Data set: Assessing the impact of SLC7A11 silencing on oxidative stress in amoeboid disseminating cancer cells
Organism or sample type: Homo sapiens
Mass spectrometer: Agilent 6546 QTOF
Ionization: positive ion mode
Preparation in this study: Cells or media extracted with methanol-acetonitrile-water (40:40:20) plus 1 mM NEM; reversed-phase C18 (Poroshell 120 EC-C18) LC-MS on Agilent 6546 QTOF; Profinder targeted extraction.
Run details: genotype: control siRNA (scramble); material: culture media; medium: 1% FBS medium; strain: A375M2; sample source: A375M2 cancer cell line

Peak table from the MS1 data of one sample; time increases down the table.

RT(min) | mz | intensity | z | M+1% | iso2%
4.48 | 458.958 | 9.6e3 | - | - | -
4.48 | 399.018 | 7.5e3 | - | - | -
4.48 | 514.074 | 5.4e3 | - | - | -
4.49 | 452.943 | 7.8e3 | - | - | -
4.49 | 171.112 | 7.8e3 | - | - | -
4.49 | 170.029 | 5.4e3 | - | - | -
4.54 | 394.979 | 1.3e4 | - | - | -
4.56 | 264.897 | 8.0e3 | - | - | -
4.56 | 158.968 | 5.4e3 | - | - | -
4.61 | 626.770 | 5.5e3 | - | - | -
4.63 | 258.880 | 8.3e3 | - | - | -
4.63 | 200.928 | 5.8e3 | - | - | -
4.64 | 176.970 | 3.6e4 | - | - | -
4.64 | 140.949 | 9.3e3 | - | - | -
4.64 | 246.933 | 6.6e3 | - | - | -
4.64 | 224.905 | 6.2e3 | - | - | -
4.66 | 326.929 | 1.3e4 | - | - | -
4.66 | 218.888 | 1.1e4 | - | - | -
4.66 | 135.002 | 9.3e3 | - | - | -
4.68 | 376.891 | 9.9e3 | - | - | -
4.68 | 450.809 | 7.7e3 | - | - | -
4.69 | 348.912 | 1.1e4 | - | - | -
4.69 | 456.825 | 1.1e4 | - | - | -
4.74 | 126.936 | 1.1e4 | - | - | -
4.74 | 196.916 | 9.1e3 | - | - | -
4.74 | 117.930 | 8.6e3 | - | - | -
4.78 | 203.051 | 2.9e4 | - | - | -
4.78 | 398.873 | 6.0e3 | - | - | -
4.78 | 236.909 | 5.7e3 | - | - | -
4.79 | 267.143 | 2.4e4 | - | - | -
4.79 | 116.940 | 1.8e4 | - | - | -
4.79 | 342.895 | 1.6e4 | - | - | -
4.79 | 180.929 | 1.3e4 | 1 | 21 | 21
4.81 | 275.060 | 1.4e4 | 1 | 19 | -
4.81 | 230.889 | 8.1e3 | - | - | -
4.81 | 220.944 | 5.2e3 | - | - | -
4.81 | 326.121 | 5.2e3 | - | - | -
4.84 | 252.142 | 6.6e3 | - | - | -
4.88 | 374.914 | 1.0e4 | - | - | -
4.89 | 482.953 | 6.4e3 | - | - | -
4.91 | 111.054 | 5.9e3 | - | - | -
4.91 | 642.951 | 5.3e3 | - | - | -
4.93 | 157.096 | 2.0e4 | - | - | -
4.93 | 254.081 | 1.3e4 | - | - | -
4.93 | 331.995 | 5.2e3 | - | - | -
4.94 | 128.070 | 2.1e4 | - | - | -
4.96 | 604.789 | 6.8e3 | - | - | -
4.98 | 186.094 | 3.1e4 | 1 | 14 | -
4.98 | 167.091 | 1.0e4 | - | - | -
4.98 | 288.970 | 9.3e3 | - | - | -
4.98 | 312.103 | 7.3e3 | - | - | -
4.98 | 326.917 | 7.0e3 | - | - | -
4.99 | 304.948 | 1.8e4 | - | - | -
5.01 | 260.195 | 2.5e4 | - | - | -
5.01 | 143.081 | 1.6e4 | - | - | -
5.03 | 100.990 | 2.1e4 | - | - | -
5.03 | 262.127 | 1.5e4 | 1 | 21 | -
5.03 | 466.987 | 1.2e4 | - | - | -
5.03 | 239.032 | 7.6e3 | - | - | -
5.03 | 240.998 | 5.4e3 | - | - | -
5.04 | 281.122 | 3.5e4 | 1 | 18 | -
5.04 | 445.005 | 3.3e4 | 1 | 14 | -
5.04 | 110.975 | 2.6e4 | - | - | -
5.04 | 374.915 | 1.3e4 | - | - | -
5.04 | 110.069 | 9.8e3 | - | - | -
5.04 | 116.070 | 9.3e3 | - | - | -
5.04 | 620.968 | 8.7e3 | - | - | -
5.04 | 109.071 | 8.6e3 | - | - | -
5.04 | 100.075 | 7.5e3 | - | - | -
5.04 | 450.115 | 7.3e3 | - | - | -
5.04 | 164.070 | 6.3e3 | - | - | -
5.04 | 240.133 | 5.7e3 | - | - | -
5.06 | 226.043 | 2.6e4 | 1 | 17 | -
5.06 | 138.064 | 1.9e4 | - | - | -
5.06 | 380.012 | 1.8e4 | 1 | 30 | -
5.06 | 235.117 | 1.6e4 | - | - | -
5.06 | 219.016 | 1.6e4 | - | - | -
5.06 | 385.132 | 1.5e4 | 1 | 23 | -
5.06 | 220.035 | 1.3e4 | - | - | -
5.06 | 255.096 | 9.6e3 | - | - | -
5.06 | 429.028 | 8.4e3 | - | - | -
5.06 | 139.023 | 7.4e3 | - | - | -
5.06 | 198.962 | 7.4e3 | - | - | -
5.06 | 615.914 | 7.4e3 | - | - | -
5.06 | 244.116 | 6.4e3 | - | - | -
5.06 | 250.054 | 5.6e3 | - | - | -
5.06 | 488.969 | 5.2e3 | - | - | -
5.08 | 417.971 | 2.8e4 | 1 | 15 | -
5.08 | 310.058 | 2.4e4 | 1 | 19 | -
5.08 | 396.894 | 1.8e4 | - | - | -
5.08 | 290.122 | 1.6e4 | 1 | 19 | -
5.08 | 571.952 | 1.5e4 | 1 | 20 | -
5.08 | 213.085 | 1.4e4 | - | - | -
5.08 | 593.932 | 1.1e4 | 1 | 19 | -
5.08 | 101.038 | 1.1e4 | - | - | -
5.08 | 290.959 | 8.8e3 | - | - | -
5.08 | 566.195 | 7.2e3 | - | - | -
5.08 | 439.953 | 7.2e3 | - | - | -
5.08 | 174.990 | 6.9e3 | - | - | -
5.08 | 313.149 | 6.5e3 | - | - | -
